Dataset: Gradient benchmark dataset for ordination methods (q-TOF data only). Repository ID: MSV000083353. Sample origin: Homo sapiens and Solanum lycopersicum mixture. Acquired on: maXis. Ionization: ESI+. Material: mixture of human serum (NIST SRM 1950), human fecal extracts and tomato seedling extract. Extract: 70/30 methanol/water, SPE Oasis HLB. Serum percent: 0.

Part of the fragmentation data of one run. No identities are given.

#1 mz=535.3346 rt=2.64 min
133.0867 : 999 | 177.1139 : 611 | 89.0603 : 224 | 221.1408 : 190 | 144.0785 : 148 | 283.1775 : 139 | 102.0688 : 135 | 188.1053 : 90 | 525.2921 : 85 | 174.0762 : 79

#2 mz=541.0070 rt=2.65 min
133.0864 : 999 | 177.1137 : 644 | 89.0602 : 278 | 144.0788 : 224 | 221.1413 : 212 | 102.0678 : 182 | 393.2131 : 163 | 437.2375 : 162 | 124.0811 : 153 | 525.2916 : 151

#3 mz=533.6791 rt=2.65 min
133.0869 : 999 | 177.1130 : 482 | 89.0598 : 422 | 102.0687 : 146 | 302.9929 : 114 | 348.9801 : 96 | 221.1393 : 93 | 144.0780 : 74 | 239.1513 : 74 | 87.0441 : 64

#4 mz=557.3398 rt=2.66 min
133.0867 : 999 | 555.6416 : 865 | 177.1132 : 834 | 555.3070 : 740 | 144.0780 : 382 | 166.0920 : 284 | 221.1393 : 265 | 89.0601 : 260 | 188.1055 : 193 | 199.0937 : 124

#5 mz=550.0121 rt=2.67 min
133.0865 : 999 | 177.1130 : 514 | 89.0596 : 256 | 221.1399 : 133 | 102.0682 : 131 | 166.0920 : 118 | 144.0780 : 99 | 124.0803 : 98 | 188.1053 : 97 | 283.1769 : 96

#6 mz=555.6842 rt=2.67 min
133.0863 : 999 | 177.1139 : 695 | 89.0599 : 293 | 144.0778 : 232 | 102.0679 : 224 | 221.1402 : 205 | 124.0810 : 167 | 393.2132 : 144 | 146.0956 : 142 | 188.1045 : 140

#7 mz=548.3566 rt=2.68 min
133.0863 : 999 | 177.1131 : 478 | 89.0602 : 327 | 102.0679 : 176 | 221.1412 : 157 | 131.0722 : 97 | 87.0444 : 91 | 156.0768 : 89 | 134.0903 : 63 | 283.1747 : 63

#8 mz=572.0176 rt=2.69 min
133.0862 : 999 | 177.1133 : 645 | 570.3174 : 532 | 569.9815 : 476 | 144.0784 : 293 | 89.0596 : 230 | 221.1398 : 219 | 166.0924 : 214 | 188.1052 : 171 | 102.0673 : 147

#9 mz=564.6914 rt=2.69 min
133.0868 : 999 | 177.1135 : 476 | 89.0595 : 270 | 102.0673 : 160 | 221.1407 : 140 | 124.0817 : 104 | 188.1055 : 78 | 87.0429 : 69 | 283.1785 : 67 | 134.0901 : 63

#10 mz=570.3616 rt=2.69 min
133.0866 : 999 | 177.1135 : 615 | 89.0595 : 251 | 221.1407 : 190 | 144.0784 : 187 | 102.0679 : 186 | 481.2631 : 142 | 146.0952 : 139 | 166.0915 : 130 | 437.2380 : 127

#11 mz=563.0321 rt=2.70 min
133.0866 : 999 | 177.1128 : 458 | 89.0595 : 285 | 221.1398 : 129 | 102.0672 : 117 | 87.0436 : 93 | 124.0810 : 72 | 134.0910 : 66 | 117.0921 : 60 | 111.0747 : 57

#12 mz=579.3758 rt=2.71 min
133.0865 : 999 | 177.1139 : 450 | 89.0594 : 330 | 102.0684 : 146 | 221.1402 : 135 | 144.0761 : 93 | 124.0804 : 84 | 166.0899 : 80 | 283.1760 : 79 | 146.0950 : 71

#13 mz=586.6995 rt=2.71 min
133.0865 : 999 | 177.1130 : 528 | 89.0606 : 297 | 102.0683 : 233 | 221.1400 : 230 | 584.9908 : 212 | 144.0780 : 199 | 437.2377 : 143 | 124.0807 : 141 | 481.2669 : 132

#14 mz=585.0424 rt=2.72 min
133.0861 : 999 | 177.1135 : 698 | 89.0594 : 230 | 102.0678 : 199 | 221.1423 : 191 | 144.0785 : 167 | 481.2646 : 140 | 146.0956 : 137 | 437.2395 : 136 | 166.0914 : 124

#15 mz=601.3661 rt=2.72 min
133.0867 : 999 | 177.1138 : 714 | 599.6661 : 659 | 599.3317 : 582 | 144.0775 : 441 | 166.0924 : 415 | 188.1049 : 291 | 221.1406 : 244 | 89.0597 : 211 | 102.0671 : 159

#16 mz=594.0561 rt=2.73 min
133.0863 : 999 | 177.1125 : 445 | 89.0598 : 319 | 102.0681 : 137 | 221.1408 : 137 | 134.0889 : 68 | 283.1779 : 65 | 87.0444 : 64 | 131.0710 : 57 | 124.0806 : 54

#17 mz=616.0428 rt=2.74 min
614.3411 : 999 | 133.0857 : 954 | 177.1130 : 772 | 614.0069 : 724 | 144.0783 : 441 | 166.0903 : 337 | 89.0594 : 282 | 221.1384 : 279 | 188.1046 : 266 | 210.1199 : 266

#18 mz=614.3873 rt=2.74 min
133.0861 : 999 | 177.1132 : 727 | 166.0920 : 272 | 188.1051 : 270 | 144.0773 : 263 | 89.0590 : 239 | 221.1407 : 220 | 283.1789 : 152 | 569.3166 : 139 | 210.1185 : 119

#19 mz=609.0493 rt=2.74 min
133.0860 : 999 | 177.1129 : 560 | 89.0599 : 238 | 102.0676 : 160 | 221.1394 : 153 | 144.0786 : 120 | 283.1756 : 94 | 134.0890 : 85 | 166.0919 : 82 | 180.1040 : 81

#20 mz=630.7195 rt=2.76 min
133.0861 : 999 | 177.1137 : 699 | 144.0779 : 441 | 166.0911 : 430 | 629.0195 : 413 | 89.0600 : 406 | 628.6808 : 387 | 188.1051 : 290 | 210.1170 : 198 | 221.1412 : 190

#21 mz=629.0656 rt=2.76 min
133.0860 : 999 | 177.1127 : 539 | 166.0914 : 329 | 144.0772 : 301 | 89.0602 : 293 | 221.1379 : 243 | 188.1049 : 205 | 232.1302 : 147 | 283.1761 : 142 | 613.3436 : 125

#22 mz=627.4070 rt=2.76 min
133.0863 : 999 | 177.1133 : 645 | 624.0385 : 554 | 201.0559 : 298 | 488.1744 : 254 | 89.0596 : 238 | 144.0796 : 231 | 221.1416 : 221 | 121.0656 : 202 | 625.0398 : 191

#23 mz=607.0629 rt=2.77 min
133.0853 : 999 | 177.1114 : 482 | 89.0586 : 196 | 283.1760 : 194 | 102.0696 : 155 | 180.1060 : 130 | 221.1404 : 120 | 330.1001 : 110 | 357.1842 : 108 | 239.1488 : 86

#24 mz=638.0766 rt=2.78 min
133.0857 : 999 | 177.1123 : 671 | 89.0591 : 310 | 221.1396 : 236 | 102.0674 : 128 | 283.1755 : 105 | 175.0983 : 100 | 602.0292 : 96 | 131.0723 : 85 | 134.0873 : 84

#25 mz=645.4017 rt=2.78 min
133.0860 : 999 | 177.1145 : 485 | 221.1408 : 233 | 613.3423 : 175 | 283.1779 : 171 | 144.0769 : 155 | 89.0584 : 148 | 188.1053 : 128 | 166.0913 : 123 | 102.0691 : 117

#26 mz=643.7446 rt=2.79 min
133.0865 : 999 | 177.1117 : 832 | 325.1061 : 303 | 221.1416 : 276 | 602.0266 : 263 | 283.1768 : 243 | 89.0598 : 224 | 131.0695 : 194 | 146.0945 : 193 | 462.1987 : 165

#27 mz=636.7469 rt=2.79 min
133.0859 : 999 | 177.1138 : 510 | 89.0594 : 209 | 221.1408 : 165 | 239.1487 : 145 | 87.0432 : 111 | 325.1107 : 74 | 113.0616 : 74 | 102.0668 : 66 | 134.0894 : 66

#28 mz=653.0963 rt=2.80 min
133.0860 : 999 | 177.1119 : 456 | 89.0579 : 248 | 87.0459 : 101 | 131.0701 : 96 | 117.0899 : 80 | 121.0615 : 79 | 134.0891 : 74 | 113.0571 : 73 | 282.0872 : 69

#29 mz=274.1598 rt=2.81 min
189.0560 : 999 | 147.0461 : 400 | 115.0540 : 221 | 123.0428 : 189 | 161.0637 : 148 | 152.1063 : 119 | 171.0444 : 116 | 143.0474 : 114 | 105.0679 : 94 | 117.0712 : 90

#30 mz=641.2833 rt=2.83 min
325.1088 : 999 | 351.0890 : 610 | 307.0990 : 311 | 462.1918 : 221 | 326.1129 : 205 | 293.0837 : 196 | 380.1098 : 139 | 352.0941 : 138 | 270.1129 : 134 | 265.0909 : 132

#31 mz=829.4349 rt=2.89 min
250.1568 : 999 | 310.1941 : 184 | 338.1882 : 151 | 251.1595 : 123 | 356.1957 : 98 | 293.1299 : 65 | 723.3426 : 42 | 146.0595 : 39 | 312.2053 : 39 | 446.2091 : 37

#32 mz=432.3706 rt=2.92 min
414.3381 : 999 | 416.3556 : 320 | 415.3385 : 222 | 161.1328 : 134 | 273.2226 : 114 | 417.3558 : 114 | 112.0752 : 105 | 271.2061 : 104 | 398.3378 : 93 | 255.2120 : 88

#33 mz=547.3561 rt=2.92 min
299.1762 : 999 | 300.1830 : 703 | 301.1901 : 245 | 424.2593 : 209 | 423.2512 : 188 | 545.3384 : 72 | 121.0629 : 71 | 475.9663 : 48 | 426.2722 : 43 | 248.1268 : 42

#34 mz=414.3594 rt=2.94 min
112.0752 : 999 | 273.2207 : 356 | 255.2079 : 311 | 123.0381 : 240 | 161.1298 : 202 | 159.1169 : 186 | 185.1297 : 164 | 113.0769 : 163 | 149.0605 : 159 | 103.0511 : 156

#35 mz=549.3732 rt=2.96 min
301.1914 : 999 | 424.2596 : 844 | 300.1836 : 750 | 426.2767 : 644 | 299.1750 : 444 | 425.2625 : 300 | 427.2802 : 199 | 302.1953 : 168 | 180.1003 : 43 | 166.0886 : 42

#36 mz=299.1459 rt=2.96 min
107.0486 : 999 | 133.0651 : 838 | 145.0642 : 371 | 245.0981 : 124 | 248.0829 : 121 | 105.0689 : 115 | 247.0796 : 113 | 159.0798 : 104 | 286.0432 : 93 | 231.0831 : 84

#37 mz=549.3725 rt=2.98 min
300.1832 : 999 | 299.1758 : 452 | 301.1867 : 201 | 425.2667 : 189 | 424.2606 : 112 | 426.2708 : 61 | 302.1900 : 26

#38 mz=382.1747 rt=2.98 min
182.0501 : 999 | 250.1130 : 423 | 194.0492 : 225 | 183.0524 : 62 | 184.0458 : 46 | 251.1138 : 45 | 134.0444 : 26 | 195.0500 : 24

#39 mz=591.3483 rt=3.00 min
466.2324 : 999 | 299.1389 : 344 | 467.2359 : 272 | 464.2198 : 243 | 300.1460 : 114 | 297.1229 : 100 | 465.2176 : 80 | 468.2411 : 79 | 406.2120 : 57 | 545.1796 : 48

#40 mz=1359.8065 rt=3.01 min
437.3051 : 999 | 455.3156 : 619 | 235.1333 : 357 | 438.3077 : 310 | 481.2943 : 309 | 391.3015 : 270 | 453.2997 : 253 | 435.2905 : 249 | 187.1487 : 209 | 419.2942 : 192

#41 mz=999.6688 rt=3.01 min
437.3050 : 999 | 455.3152 : 530 | 201.1640 : 491 | 235.1348 : 465 | 187.1497 : 453 | 391.3009 : 384 | 438.3060 : 334 | 481.2945 : 332 | 453.2986 : 306 | 435.2899 : 296

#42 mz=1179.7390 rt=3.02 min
455.3151 : 999 | 437.3034 : 829 | 481.2955 : 524 | 453.3001 : 513 | 391.3007 : 420 | 409.3105 : 362 | 419.2959 : 352 | 438.3109 : 314 | 471.3078 : 300 | 456.3191 : 277

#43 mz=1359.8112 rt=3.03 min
437.3057 : 999 | 455.3171 : 647 | 235.1342 : 438 | 453.3021 : 413 | 481.2941 : 375 | 438.3074 : 346 | 201.1637 : 341 | 203.1788 : 336 | 391.2991 : 315 | 187.1478 : 274

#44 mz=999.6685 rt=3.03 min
437.3043 : 999 | 187.1486 : 615 | 391.3005 : 558 | 201.1652 : 489 | 455.3172 : 472 | 453.3012 : 431 | 419.2958 : 399 | 435.2904 : 373 | 235.1343 : 372 | 481.2980 : 333

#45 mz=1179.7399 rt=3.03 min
437.3048 : 999 | 455.3141 : 885 | 481.2947 : 579 | 391.3003 : 528 | 453.2987 : 491 | 409.3095 : 342 | 419.2937 : 322 | 438.3096 : 305 | 201.1652 : 266 | 499.3025 : 265

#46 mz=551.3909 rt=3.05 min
426.2756 : 999 | 301.1911 : 575 | 300.1837 : 227 | 427.2785 : 202 | 302.1987 : 200 | 299.1759 : 130 | 166.0856 : 65 | 126.0914 : 50 | 180.1039 : 42 | 425.2674 : 38

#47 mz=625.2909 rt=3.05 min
622.0287 : 999 | 623.0324 : 313 | 540.0070 : 156 | 477.9907 : 64 | 558.0172 : 52 | 325.1084 : 43 | 475.9921 : 39 | 541.0088 : 34 | 455.9883 : 34 | 393.9702 : 32

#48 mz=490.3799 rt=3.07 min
430.3310 : 999 | 273.2207 : 612 | 412.3214 : 310 | 431.3354 : 275 | 255.2108 : 264 | 383.2937 : 229 | 161.1309 : 207 | 472.3473 : 146 | 274.2235 : 143 | 413.3270 : 114

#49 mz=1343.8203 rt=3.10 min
437.3057 : 999 | 455.3170 : 668 | 391.3036 : 459 | 419.2956 : 371 | 438.3055 : 332 | 201.1623 : 318 | 439.3209 : 296 | 409.3145 : 226 | 456.3215 : 224 | 187.1496 : 211

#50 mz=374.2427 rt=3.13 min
250.1482 : 999 | 235.1237 : 514 | 249.1404 : 381 | 221.1080 : 231 | 251.1488 : 143 | 220.0991 : 134 | 247.9332 : 96 | 222.1125 : 96 | 254.9297 : 87 | 206.0859 : 73

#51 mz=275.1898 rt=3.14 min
150.0907 : 999 | 191.0853 : 575 | 218.1068 : 512 | 233.1336 : 424 | 203.0868 : 381 | 155.0853 : 347 | 204.0924 : 302 | 205.1031 : 294 | 178.0752 : 243 | 122.0946 : 193

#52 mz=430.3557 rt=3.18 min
412.3227 : 999 | 413.3241 : 320 | 112.0761 : 197 | 271.2085 : 115 | 414.3411 : 76 | 161.1321 : 74 | 124.1103 : 45 | 272.2051 : 28 | 149.0973 : 25 | 109.1026 : 25

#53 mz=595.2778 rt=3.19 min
295.0972 : 999 | 321.0776 : 423 | 147.0437 : 296 | 277.0868 : 280 | 296.1041 : 182 | 267.1047 : 144 | 293.0810 : 142 | 263.0706 : 128 | 432.1736 : 128 | 121.0647 : 119

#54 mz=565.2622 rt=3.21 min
265.0871 : 999 | 291.0653 : 526 | 247.0767 : 335 | 263.0722 : 199 | 266.0897 : 199 | 121.0641 : 176 | 402.1758 : 131 | 292.0676 : 110 | 237.0905 : 105 | 219.0804 : 100

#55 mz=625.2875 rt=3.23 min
622.0294 : 999 | 325.1080 : 366 | 623.0324 : 337 | 351.0870 : 217 | 540.0071 : 144 | 307.0977 : 141 | 293.0813 : 87 | 326.1112 : 73 | 477.9903 : 60 | 352.0909 : 51

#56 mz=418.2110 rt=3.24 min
244.0966 : 999 | 289.1310 : 505 | 130.0645 : 274 | 245.0985 : 153 | 290.1344 : 103 | 243.0896 : 41 | 131.0671 : 33 | 187.0754 : 29 | 145.1011 : 26 | 274.1115 : 23

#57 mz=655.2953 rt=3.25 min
325.1093 : 999 | 351.0876 : 491 | 307.0961 : 357 | 462.1978 : 272 | 293.0800 : 260 | 194.0819 : 250 | 326.1091 : 235 | 265.0919 : 176 | 352.0953 : 162 | 151.0736 : 129

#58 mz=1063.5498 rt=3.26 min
445.2935 : 999 | 446.2981 : 283 | 427.2840 : 138 | 607.3504 : 110 | 331.2275 : 107 | 163.0596 : 105 | 145.0489 : 86 | 295.1042 : 78 | 325.1133 : 69 | 447.3024 : 54

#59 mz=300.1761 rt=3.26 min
169.0652 : 999 | 141.0699 : 735 | 215.0709 : 307 | 197.0596 : 246 | 187.0764 : 184 | 131.0497 : 147 | 170.0686 : 126 | 103.0541 : 126 | 142.0732 : 109 | 138.0905 : 61

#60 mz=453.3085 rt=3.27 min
351.2505 : 999 | 393.2614 : 820 | 375.2512 : 399 | 295.1563 : 268 | 203.1807 : 206 | 173.1320 : 203 | 259.1730 : 189 | 352.2577 : 188 | 180.1048 : 186 | 416.1526 : 185

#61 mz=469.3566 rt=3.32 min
187.1486 : 999 | 201.1635 : 869 | 199.1479 : 752 | 405.3149 : 637 | 159.1160 : 586 | 119.0861 : 582 | 133.1012 : 579 | 185.1324 : 573 | 203.1436 : 545 | 173.1328 : 511

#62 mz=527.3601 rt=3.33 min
209.0811 : 999 | 207.0987 : 984 | 171.1214 : 954 | 163.0438 : 878 | 165.0517 : 855 | 481.2430 : 772 | 201.1694 : 711 | 265.0442 : 711 | 207.1345 : 696 | 339.2153 : 674

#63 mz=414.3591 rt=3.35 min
253.1960 : 999 | 396.3256 : 883 | 271.2054 : 552 | 157.1019 : 277 | 397.3272 : 235 | 254.1996 : 219 | 159.1166 : 192 | 147.1171 : 156 | 175.1120 : 150 | 126.1267 : 116

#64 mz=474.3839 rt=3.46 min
273.2219 : 999 | 414.3374 : 815 | 161.1331 : 297 | 255.2120 : 270 | 385.3103 : 240 | 415.3412 : 223 | 396.3279 : 180 | 274.2247 : 177 | 149.0959 : 176 | 456.3459 : 109

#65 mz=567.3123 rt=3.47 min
180.1020 : 999 | 181.1072 : 211 | 250.1763 : 128 | 100.0727 : 85 | 109.1019 : 73 | 121.0950 : 70 | 173.1487 : 70 | 202.0683 : 70 | 526.3082 : 62 | 538.1151 : 62

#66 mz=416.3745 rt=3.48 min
161.1324 : 999 | 273.2214 : 973 | 398.3413 : 897 | 255.2112 : 738 | 399.3438 : 290 | 274.2253 : 187 | 147.1169 : 182 | 256.2147 : 149 | 159.1166 : 125 | 162.1358 : 114

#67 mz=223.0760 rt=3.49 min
209.0116 : 999 | 191.0013 : 715 | 207.0351 : 640 | 208.0295 : 246 | 169.0354 : 239 | 171.0124 : 170 | 192.0032 : 125 | 196.9775 : 125 | 151.0258 : 117 | 210.0156 : 114

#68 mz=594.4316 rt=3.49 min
306.1547 : 999 | 304.1414 : 505 | 144.1018 : 307 | 107.0854 : 172 | 84.0797 : 144 | 288.1406 : 142 | 307.1616 : 105 | 121.1003 : 102 | 305.1454 : 99 | 93.0694 : 97

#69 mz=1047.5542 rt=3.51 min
429.2996 : 999 | 430.3025 : 313 | 591.3517 : 218 | 411.2890 : 217 | 315.2288 : 173 | 592.3550 : 113 | 163.0632 : 103 | 145.0496 : 97 | 155.0708 : 84 | 295.1035 : 80

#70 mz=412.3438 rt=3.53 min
394.3097 : 999 | 269.1912 : 819 | 149.1326 : 390 | 161.1330 : 254 | 270.1962 : 251 | 126.1279 : 232 | 395.3119 : 209 | 114.0906 : 176 | 159.0790 : 140 | 398.3427 : 128

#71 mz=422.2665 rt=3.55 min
130.0645 : 999 | 168.1027 : 336 | 180.1022 : 316 | 131.0688 : 121 | 385.3142 : 56 | 181.1058 : 48 | 286.0315 : 47 | 108.0812 : 47 | 293.1854 : 44 | 150.0904 : 41

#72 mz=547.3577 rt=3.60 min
422.2440 : 999 | 255.1493 : 471 | 423.2470 : 304 | 256.1528 : 100 | 362.2267 : 42 | 424.2496 : 30 | 243.1503 : 24 | 271.1464 : 21 | 494.0095 : 21

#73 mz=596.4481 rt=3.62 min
306.1544 : 999 | 304.1406 : 315 | 144.1025 : 251 | 149.1323 : 247 | 307.1588 : 181 | 137.1330 : 126 | 163.1479 : 120 | 305.1480 : 107 | 121.0987 : 91 | 84.0798 : 90

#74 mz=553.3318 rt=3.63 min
215.1803 : 999 | 551.2282 : 845 | 511.3408 : 820 | 133.1006 : 775 | 288.1404 : 711 | 307.1606 : 704 | 331.0938 : 698 | 357.2771 : 679 | 181.1242 : 647 | 184.0718 : 634

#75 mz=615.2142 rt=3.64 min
180.1024 : 999 | 556.1686 : 254 | 584.2518 : 106 | 187.0732 : 79 | 131.0495 : 76 | 557.1733 : 74 | 391.2425 : 68 | 153.0912 : 65 | 597.1741 : 63 | 556.0980 : 61

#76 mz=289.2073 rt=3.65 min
243.1489 : 999 | 258.1698 : 844 | 228.1268 : 729 | 199.0881 : 657 | 213.1014 : 517 | 257.1642 : 456 | 229.1339 : 313 | 244.1553 : 289 | 259.1443 : 281 | 214.1098 : 214

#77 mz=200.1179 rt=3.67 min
109.0513 : 999 | 108.0440 : 199 | 107.0719 : 125 | 106.0648 : 123 | 185.0847 : 95 | 110.0530 : 66 | 167.0724 : 60 | 108.0759 : 48 | 115.0540 : 35 | 182.0929 : 30

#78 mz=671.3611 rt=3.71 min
509.2701 : 999 | 365.1110 : 278 | 510.2745 : 197 | 421.1275 : 174 | 245.0792 : 100 | 159.0786 : 86 | 201.0943 : 83 | 231.1766 : 82 | 511.2738 : 75 | 173.0832 : 73

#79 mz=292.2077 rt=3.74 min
123.0440 : 999 | 124.0474 : 139 | 135.1163 : 102 | 105.0333 : 52 | 107.0858 : 38 | 109.0875 : 33 | 100.0734 : 29 | 97.0624 : 28 | 163.0420 : 23 | 114.0895 : 22

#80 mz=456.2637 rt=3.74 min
303.1969 : 999 | 165.0917 : 329 | 149.0957 : 300 | 285.1853 : 256 | 187.1134 : 249 | 159.0807 : 249 | 175.1120 : 213 | 304.2014 : 173 | 147.0793 : 169 | 188.1155 : 138

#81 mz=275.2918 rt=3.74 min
256.2625 : 999 | 106.0857 : 286 | 102.0921 : 238 | 88.0765 : 213 | 230.2492 : 164 | 137.0634 : 137 | 212.2370 : 125 | 257.2682 : 119 | 231.2523 : 54 | 89.0786 : 42

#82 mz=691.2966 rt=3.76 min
676.2372 : 999 | 632.2494 : 918 | 677.2473 : 665 | 601.2280 : 650 | 529.1519 : 623 | 573.2319 : 592 | 660.2442 : 553 | 678.2268 : 467 | 459.1927 : 464 | 471.0967 : 417

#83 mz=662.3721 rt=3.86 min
341.1866 : 999 | 121.0648 : 575 | 203.1179 : 323 | 409.1664 : 142 | 342.1969 : 119 | 220.1174 : 98 | 324.1872 : 66 | 176.1051 : 62 | 181.1212 : 57 | 602.0356 : 52

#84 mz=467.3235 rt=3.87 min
365.2624 : 999 | 389.2626 : 356 | 255.2121 : 332 | 295.1540 : 234 | 366.2717 : 231 | 407.2816 : 231 | 151.0860 : 230 | 163.0745 : 228 | 258.1435 : 219 | 317.2546 : 195

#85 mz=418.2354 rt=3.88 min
130.0652 : 999 | 289.1540 : 662 | 229.1354 : 324 | 301.1556 : 209 | 290.1583 : 108 | 416.3574 : 104 | 302.1637 : 97 | 381.3162 : 77 | 271.1490 : 73 | 263.0796 : 60

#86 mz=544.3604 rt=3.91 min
490.2946 : 999 | 337.2512 : 895 | 236.0914 : 582 | 319.2406 : 351 | 491.2955 : 327 | 227.1431 : 312 | 209.1322 : 279 | 227.1783 : 249 | 338.2579 : 245 | 199.1503 : 234

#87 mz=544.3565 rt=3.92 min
337.2530 : 999 | 162.1120 : 937 | 490.2940 : 880 | 236.0920 : 559 | 319.2411 : 545 | 227.1411 : 531 | 491.2980 : 295 | 199.1499 : 295 | 213.1654 : 267 | 159.1181 : 265

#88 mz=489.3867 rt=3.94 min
205.1582 : 999 | 189.1628 : 733 | 407.3295 : 676 | 201.1630 : 547 | 219.1745 : 476 | 187.1474 : 401 | 177.1627 : 362 | 203.1794 : 291 | 408.3341 : 287 | 425.3414 : 264

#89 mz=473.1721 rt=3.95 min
205.1574 : 999 | 201.1662 : 590 | 147.1192 : 548 | 187.1469 : 512 | 161.1319 : 483 | 159.1154 : 476 | 199.1486 : 438 | 107.0845 : 436 | 189.1633 : 434 | 121.1000 : 428

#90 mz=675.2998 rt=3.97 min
660.2415 : 999 | 661.2454 : 551 | 644.2391 : 277 | 555.1860 : 240 | 662.2382 : 199 | 645.2476 : 192 | 643.2369 : 189 | 617.2164 : 128 | 646.2462 : 127 | 573.2076 : 100

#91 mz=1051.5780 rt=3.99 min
433.3318 : 999 | 415.3210 : 965 | 145.0486 : 482 | 163.0614 : 427 | 434.3348 : 391 | 295.1042 : 354 | 289.2172 : 336 | 325.1132 : 311 | 416.3241 : 261 | 127.0383 : 193

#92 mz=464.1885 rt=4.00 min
270.1410 : 999 | 296.1588 : 576 | 282.1397 : 456 | 297.1593 : 407 | 256.1281 : 293 | 258.1370 : 287 | 257.1308 : 230 | 161.1071 : 212 | 386.1908 : 210 | 201.0799 : 207

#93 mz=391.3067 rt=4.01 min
215.1806 : 999 | 327.2670 : 925 | 355.2625 : 881 | 161.1325 : 762 | 309.2584 : 724 | 199.1495 : 722 | 147.1175 : 700 | 201.1642 : 664 | 337.2527 : 605 | 187.1481 : 583

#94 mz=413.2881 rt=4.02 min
285.1837 : 999 | 234.2266 : 675 | 147.1180 : 561 | 107.0861 : 540 | 149.1342 : 501 | 185.1349 : 475 | 286.1976 : 462 | 173.0949 : 383 | 159.1158 : 376 | 292.2678 : 368

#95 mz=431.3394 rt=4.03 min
271.2065 : 999 | 253.1948 : 619 | 133.0647 : 583 | 289.2176 : 271 | 272.2078 : 238 | 254.1987 : 191 | 255.2097 : 189 | 281.2250 : 164 | 147.1172 : 158 | 171.1192 : 153

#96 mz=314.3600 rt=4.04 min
186.2212 : 999 | 174.1880 : 487 | 187.1130 : 119 | 198.1007 : 117 | 253.1900 : 114 | 175.1846 : 109 | 107.0827 : 103 | 312.2337 : 98

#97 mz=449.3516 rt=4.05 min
271.2051 : 999 | 253.1969 : 519 | 289.2150 : 314 | 272.2076 : 234 | 171.1187 : 146 | 147.1177 : 121 | 254.2031 : 112 | 251.1778 : 109 | 173.1315 : 105 | 159.1174 : 102

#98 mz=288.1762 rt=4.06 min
135.0442 : 999 | 138.0921 : 521 | 136.0477 : 191 | 153.1124 : 75 | 190.9624 : 63 | 119.0832 : 60 | 135.0144 : 58 | 198.0569 : 48

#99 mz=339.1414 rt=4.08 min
147.0434 : 999 | 177.0544 : 536 | 145.0287 : 424 | 223.0755 : 370 | 119.0502 : 225 | 195.0795 : 224 | 255.0976 : 186 | 131.0465 : 147 | 107.0487 : 80 | 178.0582 : 70

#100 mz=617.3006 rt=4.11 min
283.0191 : 999 | 335.2558 : 379 | 540.0101 : 159 | 284.0179 : 106 | 475.9873 : 101 | 477.9848 : 73 | 592.3295 : 68 | 558.0163 : 57 | 265.0033 : 54 | 93.0719 : 53

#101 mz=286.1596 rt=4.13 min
201.0547 : 999 | 135.0432 : 218 | 115.0544 : 197 | 143.0489 : 184 | 171.0440 : 180 | 202.0588 : 150 | 173.0602 : 75 | 159.0450 : 56 | 172.0470 : 30 | 151.0980 : 22

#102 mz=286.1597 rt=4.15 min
201.0547 : 999 | 135.0435 : 281 | 143.0488 : 257 | 115.0535 : 248 | 171.0441 : 216 | 202.0580 : 139 | 173.0596 : 83 | 159.0443 : 64 | 144.0528 : 36 | 136.0478 : 28

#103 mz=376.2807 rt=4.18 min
302.1862 : 999 | 292.2015 : 833 | 209.1279 : 765 | 293.1891 : 566 | 218.1297 : 391 | 275.1763 : 328 | 208.1462 : 294 | 303.1879 : 197 | 219.1143 : 170 | 126.0562 : 135

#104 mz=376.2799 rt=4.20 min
302.1876 : 999 | 292.2025 : 787 | 209.1287 : 739 | 275.1759 : 520 | 293.1895 : 505 | 218.1285 : 289 | 208.1429 : 165 | 303.1899 : 155 | 210.1311 : 127 | 147.1152 : 109

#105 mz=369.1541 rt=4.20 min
177.0547 : 999 | 145.0278 : 673 | 253.0869 : 272 | 161.0597 : 189 | 285.1122 : 146 | 117.0329 : 142 | 146.0337 : 117 | 178.0587 : 111 | 225.0908 : 85 | 149.0599 : 84

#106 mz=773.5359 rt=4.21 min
398.2397 : 999 | 399.2440 : 201 | 400.2492 : 136 | 333.2021 : 110 | 398.1881 : 78 | 334.2062 : 67 | 357.2692 : 66 | 409.2505 : 62 | 285.1016 : 57 | 188.0430 : 55

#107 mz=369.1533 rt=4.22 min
177.0547 : 999 | 145.0283 : 683 | 253.0857 : 214 | 161.0593 : 161 | 117.0321 : 142 | 285.1139 : 113 | 149.0596 : 105 | 225.0917 : 91 | 146.0330 : 83 | 178.0582 : 83

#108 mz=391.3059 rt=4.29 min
309.2580 : 999 | 145.1006 : 702 | 355.2637 : 488 | 199.1485 : 364 | 215.1800 : 289 | 149.1319 : 271 | 201.1643 : 267 | 213.1635 : 221 | 310.2616 : 216 | 337.2526 : 202

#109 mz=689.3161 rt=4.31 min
658.2635 : 999 | 671.2672 : 749 | 659.2654 : 643 | 657.2562 : 545 | 672.2734 : 404 | 643.2393 : 238 | 660.2709 : 232 | 497.1833 : 221 | 630.2291 : 217 | 673.2765 : 212

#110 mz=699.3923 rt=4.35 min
537.3047 : 999 | 538.3068 : 204 | 347.0923 : 97 | 358.1699 : 91 | 365.1074 : 89 | 539.3149 : 83 | 203.0564 : 57 | 369.2845 : 52 | 625.3159 : 50 | 213.9650 : 48

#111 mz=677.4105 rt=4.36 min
261.2217 : 999 | 335.2566 : 293 | 243.2105 : 266 | 262.2234 : 221 | 353.2662 : 189 | 149.1326 : 125 | 135.1166 : 109 | 173.1335 : 108 | 279.2325 : 97 | 244.2134 : 86

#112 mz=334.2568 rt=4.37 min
123.0432 : 999 | 86.0955 : 404 | 124.0486 : 204 | 224.2023 : 132 | 112.0734 : 129 | 154.1175 : 121 | 163.0770 : 114 | 107.0525 : 103 | 261.2148 : 91 | 84.0705 : 79

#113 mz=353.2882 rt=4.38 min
95.0846 : 999 | 121.1008 : 929 | 261.2218 : 905 | 135.1168 : 786 | 93.0689 : 780 | 145.1005 : 734 | 109.1005 : 709 | 107.0857 : 705 | 133.0994 : 558 | 131.0845 : 531

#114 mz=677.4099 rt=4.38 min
261.2213 : 999 | 335.2580 : 250 | 243.2108 : 244 | 262.2241 : 186 | 353.2679 : 185 | 149.1322 : 135 | 173.1325 : 117 | 135.1165 : 101 | 121.1002 : 89 | 109.1006 : 85

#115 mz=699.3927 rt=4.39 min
537.3029 : 999 | 358.1644 : 805 | 358.6665 : 351 | 277.1382 : 280 | 538.3065 : 261 | 365.1024 : 119 | 359.1667 : 115 | 421.1303 : 101 | 347.0924 : 73 | 237.0653 : 70

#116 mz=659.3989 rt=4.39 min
335.2581 : 999 | 261.2210 : 334 | 336.2617 : 295 | 127.0393 : 234 | 145.0506 : 189 | 97.0278 : 166 | 121.0999 : 131 | 183.0629 : 113 | 135.1156 : 105 | 161.1324 : 89

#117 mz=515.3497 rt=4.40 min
261.2202 : 999 | 121.1001 : 338 | 135.1169 : 312 | 109.1008 : 305 | 243.2103 : 288 | 149.1328 : 281 | 107.0838 : 262 | 145.1003 : 236 | 173.1332 : 217 | 262.2239 : 208

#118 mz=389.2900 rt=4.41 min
325.2548 : 999 | 147.1169 : 960 | 145.1004 : 646 | 199.1465 : 616 | 213.1622 : 602 | 307.2415 : 357 | 159.1179 : 304 | 353.2473 : 300 | 243.1398 : 265 | 326.2521 : 261
